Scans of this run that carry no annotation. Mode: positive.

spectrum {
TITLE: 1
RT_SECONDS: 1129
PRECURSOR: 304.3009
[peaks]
(91.047 14%),
(92.052 2%),
(95.076 1%),
(105.062 1%),
(107.052 1%),
(267.206 1%),
(287.213 10%),
(288.214 1%),
(304.300 100%)
}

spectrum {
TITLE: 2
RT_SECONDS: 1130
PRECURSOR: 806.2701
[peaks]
(277.109 7%),
(381.062 7%),
(382.063 22%),
(470.152 17%),
(496.168 7%),
(524.303 14%),
(689.202 76%),
(690.205 48%),
(691.222 11%),
(806.271 100%)
}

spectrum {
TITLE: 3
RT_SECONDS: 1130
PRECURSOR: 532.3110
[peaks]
(98.001 3%),
(99.022 3%),
(126.034 14%),
(374.281 2%),
(496.283 3%),
(512.465 3%),
(514.295 14%),
(515.303 4%),
(530.288 1%),
(532.309 100%)
}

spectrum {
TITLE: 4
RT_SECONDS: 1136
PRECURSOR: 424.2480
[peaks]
(105.068 5%),
(280.143 100%),
(281.152 19%),
(308.139 23%),
(309.139 4%),
(355.261 17%),
(373.269 10%),
(389.274 7%),
(406.234 8%),
(407.234 5%)
}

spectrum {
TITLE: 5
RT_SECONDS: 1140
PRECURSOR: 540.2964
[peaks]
(403.104 12%),
(405.110 54%),
(486.356 27%),
(487.365 13%),
(504.280 41%),
(505.284 14%),
(522.285 100%),
(523.280 29%),
(526.482 30%),
(540.294 72%)
}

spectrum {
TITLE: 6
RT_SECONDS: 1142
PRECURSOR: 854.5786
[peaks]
(338.214 37%),
(339.209 36%),
(356.226 71%),
(357.222 55%),
(374.231 100%),
(375.238 65%),
(376.225 13%),
(445.339 7%),
(446.339 12%),
(482.366 8%)
}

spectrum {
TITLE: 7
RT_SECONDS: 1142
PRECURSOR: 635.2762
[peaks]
(137.025 3%),
(265.152 4%),
(275.119 4%),
(282.179 3%),
(292.160 3%),
(331.149 2%),
(338.216 2%),
(499.261 8%),
(500.254 3%),
(635.273 100%)
}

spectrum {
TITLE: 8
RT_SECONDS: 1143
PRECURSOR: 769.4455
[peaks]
(339.219 22%),
(371.258 23%),
(374.240 43%),
(378.096 38%),
(379.219 27%),
(383.160 33%),
(396.215 100%),
(397.215 43%),
(766.309 27%),
(767.306 67%)
}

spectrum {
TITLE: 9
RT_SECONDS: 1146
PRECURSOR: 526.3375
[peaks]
(120.042 100%),
(121.044 8%),
(138.054 18%),
(325.251 6%),
(353.247 3%),
(355.263 9%),
(371.259 35%),
(372.262 8%),
(373.269 4%),
(389.269 6%)
}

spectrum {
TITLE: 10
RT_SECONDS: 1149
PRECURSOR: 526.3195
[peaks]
(120.042 100%),
(121.045 8%),
(138.054 17%),
(325.252 6%),
(353.247 3%),
(355.261 3%),
(371.257 33%),
(372.261 9%),
(373.265 2%),
(389.268 5%)
}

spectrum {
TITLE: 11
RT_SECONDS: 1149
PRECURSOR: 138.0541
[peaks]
(90.629 7%),
(92.042 50%),
(92.435 8%),
(93.052 25%),
(120.038 100%)
}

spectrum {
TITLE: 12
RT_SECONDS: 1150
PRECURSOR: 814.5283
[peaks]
(285.241 24%),
(286.244 10%),
(289.015 2%),
(290.016 4%),
(408.250 9%),
(409.254 4%),
(426.262 100%),
(427.250 65%),
(428.248 14%),
(429.241 5%)
}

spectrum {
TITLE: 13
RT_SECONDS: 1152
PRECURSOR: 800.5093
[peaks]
(395.253 1%),
(411.250 93%),
(411.866 1%),
(412.254 100%),
(413.121 1%),
(413.257 28%),
(414.253 4%),
(415.348 4%),
(426.252 1%),
(800.515 5%)
}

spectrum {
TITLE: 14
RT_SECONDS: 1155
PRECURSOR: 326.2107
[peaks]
(91.049 79%),
(105.062 44%),
(106.075 55%),
(144.048 100%),
(263.193 57%),
(278.130 53%),
(289.162 73%),
(292.210 57%),
(307.146 62%),
(307.234 50%)
}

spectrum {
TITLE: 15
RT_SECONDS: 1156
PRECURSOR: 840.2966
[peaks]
(264.071 13%),
(277.122 12%),
(340.069 13%),
(365.227 14%),
(397.122 17%),
(484.218 12%),
(501.236 18%),
(502.236 16%),
(724.236 21%),
(840.290 100%)
}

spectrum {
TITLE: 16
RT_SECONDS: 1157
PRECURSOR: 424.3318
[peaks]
(115.070 9%),
(117.090 7%),
(285.241 100%),
(286.243 6%),
(287.079 9%),
(288.019 11%),
(355.265 28%),
(373.262 11%),
(407.306 27%),
(408.296 8%)
}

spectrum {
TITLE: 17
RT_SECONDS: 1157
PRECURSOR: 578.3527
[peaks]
(413.058 39%),
(414.298 31%),
(524.313 21%),
(542.336 34%),
(558.338 35%),
(560.344 73%),
(561.343 33%),
(575.339 33%),
(576.332 28%),
(578.350 100%)
}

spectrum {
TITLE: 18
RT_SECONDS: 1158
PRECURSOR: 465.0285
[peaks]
(273.094 6%),
(281.975 6%),
(293.092 5%),
(299.982 14%),
(353.247 19%),
(371.255 6%),
(401.006 36%),
(419.015 100%),
(420.017 32%),
(421.017 21%)
}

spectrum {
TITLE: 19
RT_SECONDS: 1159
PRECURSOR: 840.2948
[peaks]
(277.126 12%),
(321.145 13%),
(348.193 16%),
(365.216 16%),
(397.119 11%),
(501.237 18%),
(502.241 13%),
(724.233 20%),
(725.245 14%),
(840.292 100%)
}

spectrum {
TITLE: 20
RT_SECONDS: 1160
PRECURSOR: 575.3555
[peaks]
(126.035 10%),
(413.063 39%),
(439.127 7%),
(539.333 26%),
(540.336 11%),
(542.330 8%),
(557.335 81%),
(558.341 26%),
(560.346 23%),
(575.347 100%)
}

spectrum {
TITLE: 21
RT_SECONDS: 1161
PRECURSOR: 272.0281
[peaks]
(91.051 26%),
(104.043 31%),
(109.006 41%),
(118.069 28%),
(129.063 24%),
(256.019 41%),
(256.130 41%),
(256.992 100%),
(258.011 40%),
(270.299 51%)
}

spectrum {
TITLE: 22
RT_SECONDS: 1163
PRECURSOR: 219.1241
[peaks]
(91.028 24%),
(99.035 100%),
(104.053 21%),
(105.076 19%),
(107.089 21%),
(121.049 20%),
(132.085 27%),
(146.025 49%),
(161.131 21%),
(200.118 19%)
}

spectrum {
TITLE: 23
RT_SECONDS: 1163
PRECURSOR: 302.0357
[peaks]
(165.020 5%),
(255.984 5%),
(257.008 12%),
(266.191 5%),
(270.010 40%),
(271.013 8%),
(272.019 100%),
(287.018 7%),
(288.991 6%),
(302.037 19%)
}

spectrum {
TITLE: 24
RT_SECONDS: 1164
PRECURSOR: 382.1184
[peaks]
(307.109 28%),
(308.114 31%),
(334.099 19%),
(335.103 14%),
(336.112 34%),
(337.112 11%),
(364.109 100%),
(365.115 29%),
(380.329 34%),
(382.115 48%)
}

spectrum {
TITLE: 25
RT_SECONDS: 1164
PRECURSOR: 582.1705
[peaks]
(105.071 14%),
(355.265 95%),
(356.269 28%),
(373.271 100%),
(412.285 14%),
(414.289 17%),
(428.290 12%),
(535.173 37%),
(580.325 17%),
(582.169 74%)
}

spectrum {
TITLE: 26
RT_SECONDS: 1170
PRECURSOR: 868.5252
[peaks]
(119.081 34%),
(355.261 79%),
(373.274 13%),
(401.269 56%),
(415.212 83%),
(416.215 100%),
(417.225 30%),
(432.232 46%),
(433.239 46%),
(454.317 40%)
}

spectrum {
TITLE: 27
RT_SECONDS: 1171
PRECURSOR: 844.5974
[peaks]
(355.263 59%),
(356.267 46%),
(373.272 12%),
(401.271 9%),
(402.268 9%),
(408.311 20%),
(409.314 16%),
(454.314 100%),
(455.319 89%),
(456.321 20%)
}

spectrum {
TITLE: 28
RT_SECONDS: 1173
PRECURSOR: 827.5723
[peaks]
(255.990 57%),
(355.264 100%),
(356.268 61%),
(373.277 50%),
(374.271 20%),
(393.050 67%),
(401.263 54%),
(402.268 25%),
(403.265 21%),
(454.310 41%)
}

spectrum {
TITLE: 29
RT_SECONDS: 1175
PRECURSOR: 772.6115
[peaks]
(340.203 18%),
(342.172 19%),
(355.262 19%),
(358.188 19%),
(384.193 22%),
(413.254 25%),
(454.315 18%),
(682.558 100%),
(683.551 45%),
(700.586 18%)
}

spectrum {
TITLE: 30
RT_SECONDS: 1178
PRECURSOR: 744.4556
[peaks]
(105.066 32%),
(121.059 8%),
(355.260 5%),
(356.266 5%),
(608.153 5%),
(727.429 30%),
(728.417 10%),
(729.411 7%),
(742.448 10%),
(744.454 100%)
}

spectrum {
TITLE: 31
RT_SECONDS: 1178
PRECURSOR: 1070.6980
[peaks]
(355.263 89%),
(356.267 27%),
(373.278 67%),
(374.276 19%),
(391.281 6%),
(527.327 10%),
(544.365 100%),
(545.366 33%),
(546.371 6%),
(549.325 10%)
}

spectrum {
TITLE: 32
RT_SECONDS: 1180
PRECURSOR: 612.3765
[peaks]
(105.069 76%),
(121.063 26%),
(269.157 27%),
(342.227 34%),
(377.252 17%),
(479.270 47%),
(491.291 35%),
(595.344 100%),
(596.353 54%),
(612.377 81%)
}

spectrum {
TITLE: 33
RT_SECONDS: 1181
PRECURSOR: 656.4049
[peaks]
(105.063 54%),
(121.063 17%),
(269.148 13%),
(302.145 16%),
(325.263 28%),
(353.215 19%),
(535.317 25%),
(639.370 85%),
(640.375 35%),
(656.399 100%)
}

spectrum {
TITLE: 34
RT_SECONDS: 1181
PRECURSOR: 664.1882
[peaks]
(336.113 38%),
(337.117 12%),
(355.267 18%),
(362.092 12%),
(373.270 28%),
(374.278 11%),
(380.097 32%),
(381.105 9%),
(408.097 100%),
(409.103 25%)
}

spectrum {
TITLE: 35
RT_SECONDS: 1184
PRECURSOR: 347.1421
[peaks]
(91.048 39%),
(146.056 32%),
(172.070 38%),
(287.087 39%),
(311.197 34%),
(327.157 35%),
(328.172 100%),
(329.135 82%),
(331.102 34%),
(345.134 79%)
}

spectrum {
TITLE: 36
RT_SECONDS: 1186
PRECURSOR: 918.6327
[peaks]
(355.263 54%),
(356.267 63%),
(357.269 27%),
(373.275 8%),
(374.275 10%),
(468.333 67%),
(469.336 100%),
(470.337 55%),
(471.336 9%),
(473.283 11%)
}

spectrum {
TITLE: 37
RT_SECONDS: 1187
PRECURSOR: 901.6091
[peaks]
(355.262 96%),
(356.267 100%),
(357.269 34%),
(373.270 29%),
(374.276 36%),
(375.278 14%),
(415.283 31%),
(416.285 44%),
(417.290 16%),
(468.331 9%)
}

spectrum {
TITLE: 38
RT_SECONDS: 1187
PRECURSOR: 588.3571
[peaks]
(120.042 100%),
(121.047 9%),
(138.054 15%),
(355.263 49%),
(356.266 13%),
(357.272 2%),
(373.272 11%),
(374.274 5%),
(415.284 9%),
(416.287 2%)
}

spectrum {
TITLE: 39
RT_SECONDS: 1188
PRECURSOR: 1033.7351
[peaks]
(337.253 21%),
(355.262 10%),
(468.326 12%),
(512.376 69%),
(513.378 25%),
(530.386 18%),
(566.406 100%),
(567.409 37%),
(583.428 49%),
(584.434 21%)
}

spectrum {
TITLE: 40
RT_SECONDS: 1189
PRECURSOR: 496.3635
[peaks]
(107.038 8%),
(285.243 32%),
(287.249 8%),
(289.204 9%),
(335.113 9%),
(343.050 10%),
(355.279 8%),
(476.103 8%),
(494.255 8%),
(496.358 100%)
}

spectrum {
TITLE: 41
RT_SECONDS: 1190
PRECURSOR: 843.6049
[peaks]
(355.264 100%),
(356.266 76%),
(357.270 16%),
(358.276 5%),
(373.272 47%),
(374.277 31%),
(391.276 6%),
(415.284 39%),
(416.286 34%),
(417.290 7%)
}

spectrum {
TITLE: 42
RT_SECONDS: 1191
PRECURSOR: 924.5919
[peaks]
(323.079 21%),
(337.251 31%),
(355.261 62%),
(356.267 17%),
(459.156 16%),
(468.334 100%),
(469.329 40%),
(474.284 23%),
(475.288 20%),
(529.322 15%)
}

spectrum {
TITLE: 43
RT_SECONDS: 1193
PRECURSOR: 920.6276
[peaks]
(120.042 30%),
(138.054 16%),
(337.249 15%),
(338.258 15%),
(339.261 6%),
(357.277 18%),
(528.331 25%),
(529.335 53%),
(530.344 100%),
(531.349 25%)
}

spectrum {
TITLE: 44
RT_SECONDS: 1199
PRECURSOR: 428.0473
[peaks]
(281.143 7%),
(308.013 4%),
(318.059 6%),
(336.026 5%),
(337.016 6%),
(352.036 8%),
(370.001 7%),
(380.045 4%),
(400.045 4%),
(428.044 100%)
}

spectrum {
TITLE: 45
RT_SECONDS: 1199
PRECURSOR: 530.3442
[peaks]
(120.042 100%),
(121.045 8%),
(138.056 10%),
(319.239 8%),
(337.254 33%),
(338.257 9%),
(355.269 12%),
(357.277 11%),
(474.298 17%),
(475.304 7%)
}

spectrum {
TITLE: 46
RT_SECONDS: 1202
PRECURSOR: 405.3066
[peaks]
(93.055 4%),
(268.261 27%),
(269.270 5%),
(353.253 9%),
(368.222 100%),
(369.223 24%),
(371.253 13%),
(386.232 51%),
(387.236 14%),
(405.303 7%)
}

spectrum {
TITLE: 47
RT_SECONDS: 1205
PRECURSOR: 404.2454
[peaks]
(93.052 6%),
(260.124 5%),
(268.261 10%),
(353.242 7%),
(368.223 100%),
(369.226 24%),
(371.250 8%),
(386.230 56%),
(387.242 13%),
(404.244 12%)
}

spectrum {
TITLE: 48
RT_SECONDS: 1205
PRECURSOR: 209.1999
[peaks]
(91.043 14%),
(95.085 15%),
(96.043 13%),
(98.054 22%),
(103.044 19%),
(104.049 13%),
(106.072 16%),
(110.108 15%),
(115.058 100%),
(128.080 28%)
}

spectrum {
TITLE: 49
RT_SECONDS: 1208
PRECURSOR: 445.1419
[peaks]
(334.110 16%),
(347.116 7%),
(349.133 21%),
(376.226 22%),
(377.229 8%),
(385.120 7%),
(394.236 28%),
(395.237 9%),
(412.142 100%),
(413.141 27%)
}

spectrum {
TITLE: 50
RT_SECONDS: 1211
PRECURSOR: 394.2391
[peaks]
(279.228 100%),
(312.027 40%),
(330.010 49%),
(330.170 44%),
(341.239 56%),
(345.017 93%),
(346.035 60%),
(375.164 61%),
(377.258 48%),
(378.230 42%)
}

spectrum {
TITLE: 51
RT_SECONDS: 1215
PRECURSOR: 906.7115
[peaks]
(382.235 72%),
(400.262 63%),
(401.274 52%),
(422.236 100%),
(492.197 54%),
(509.231 58%),
(510.236 83%),
(511.287 82%),
(782.633 45%),
(800.639 52%)
}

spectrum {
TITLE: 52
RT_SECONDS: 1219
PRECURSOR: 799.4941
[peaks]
(134.058 5%),
(150.055 35%),
(364.226 18%),
(365.230 7%),
(382.238 100%),
(383.240 47%),
(384.245 6%),
(400.248 77%),
(401.251 35%),
(402.251 6%)
}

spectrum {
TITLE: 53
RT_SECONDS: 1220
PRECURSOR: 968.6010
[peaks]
(396.290 30%),
(397.295 33%),
(400.246 21%),
(414.305 22%),
(415.297 21%),
(433.311 12%),
(552.364 17%),
(569.362 85%),
(570.361 100%),
(571.361 33%)
}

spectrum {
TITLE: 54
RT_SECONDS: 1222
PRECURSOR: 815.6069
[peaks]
(337.250 7%),
(369.278 84%),
(370.281 51%),
(371.285 7%),
(387.290 100%),
(388.293 63%),
(389.295 11%),
(405.299 21%),
(406.303 14%),
(423.309 6%)
}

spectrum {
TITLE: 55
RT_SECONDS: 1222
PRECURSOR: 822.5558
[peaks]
(150.056 11%),
(354.243 4%),
(364.228 16%),
(365.229 9%),
(382.237 91%),
(383.239 51%),
(384.244 8%),
(400.247 100%),
(401.249 64%),
(402.254 13%)
}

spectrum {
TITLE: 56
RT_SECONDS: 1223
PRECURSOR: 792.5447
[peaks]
(135.114 7%),
(150.055 48%),
(364.226 19%),
(365.231 7%),
(382.238 100%),
(383.241 41%),
(384.243 7%),
(400.248 100%),
(401.251 44%),
(402.253 6%)
}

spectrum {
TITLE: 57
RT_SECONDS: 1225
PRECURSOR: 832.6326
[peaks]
(369.278 92%),
(370.281 58%),
(387.288 56%),
(388.292 36%),
(405.298 20%),
(406.303 12%),
(423.311 13%),
(440.336 100%),
(441.339 67%),
(442.340 13%)
}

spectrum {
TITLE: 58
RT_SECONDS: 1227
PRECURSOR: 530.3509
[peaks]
(120.041 100%),
(121.045 7%),
(136.075 1%),
(138.054 15%),
(357.279 11%),
(358.279 2%),
(510.483 2%)
}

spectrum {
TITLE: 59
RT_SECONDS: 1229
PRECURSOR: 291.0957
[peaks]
(91.050 100%),
(103.049 70%),
(104.041 24%),
(115.036 24%),
(130.066 94%),
(144.039 29%),
(262.182 27%),
(272.128 47%),
(275.192 29%),
(289.222 30%)
}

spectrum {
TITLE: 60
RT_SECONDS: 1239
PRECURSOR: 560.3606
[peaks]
(105.068 2%),
(107.084 3%),
(119.083 3%),
(337.254 4%),
(355.263 100%),
(356.266 25%),
(357.269 3%),
(373.275 24%),
(374.274 6%),
(560.354 6%)
}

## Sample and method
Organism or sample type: Bacillus velezensis
Mass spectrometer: micrOTOF-Q II
Preparation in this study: Cultivation in A1 liquid medium, ethyl acetate extraction, LC-MS on micrOTOF-Q II.
Sample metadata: medium: A1 liquid medium; extract: ethyl acetate; material: culture extract
Dataset: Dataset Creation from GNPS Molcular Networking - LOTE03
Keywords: Marine, Bacteria
Repository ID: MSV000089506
